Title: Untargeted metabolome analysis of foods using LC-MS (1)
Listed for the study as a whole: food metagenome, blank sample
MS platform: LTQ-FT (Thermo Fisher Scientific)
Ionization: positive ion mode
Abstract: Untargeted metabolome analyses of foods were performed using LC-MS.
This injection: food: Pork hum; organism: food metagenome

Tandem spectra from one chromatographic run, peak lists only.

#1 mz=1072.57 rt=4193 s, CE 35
1018.50 0.630
1028.75 1.000
1054.56 0.094

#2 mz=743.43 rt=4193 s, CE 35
285.99 0.480
321.16 0.397
370.51 0.858
405.49 1.000
423.53 0.074
580.92 0.494
599.68 0.680
706.51 0.237
724.28 0.342
726.61 0.419

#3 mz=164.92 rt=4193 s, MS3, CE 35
68.98 0.035
110.96 0.036
129.01 0.302
146.96 1.000

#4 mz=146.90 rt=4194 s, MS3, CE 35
68.94 0.887
102.81 0.202
110.93 0.066
129.01 1.000

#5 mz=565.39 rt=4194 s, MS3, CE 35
341.33 1.000

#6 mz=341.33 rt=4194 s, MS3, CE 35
123.22 0.109
172.30 0.109
267.27 0.880
285.33 1.000

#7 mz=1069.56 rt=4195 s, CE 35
528.17 1.000

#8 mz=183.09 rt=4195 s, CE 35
128.90 0.091
146.87 0.514
164.95 1.000

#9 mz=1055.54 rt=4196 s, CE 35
606.07 0.224
653.75 0.813
982.57 1.000

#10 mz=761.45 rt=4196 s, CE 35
343.09 0.103
415.33 0.205
441.44 0.240
449.27 0.035
486.75 0.073
573.48 0.043
657.25 0.472
672.43 0.081
700.12 0.128
701.99 1.000
717.58 0.146
725.13 0.119
733.71 0.035
742.43 0.422
743.38 0.435

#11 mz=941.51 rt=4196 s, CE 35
279.23 0.453
413.50 0.161
454.01 0.267
475.32 0.893
597.21 0.841
709.46 0.979
764.38 0.238
795.24 0.162
881.54 0.979
923.37 1.000

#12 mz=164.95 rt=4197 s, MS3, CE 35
128.96 0.198
146.91 1.000
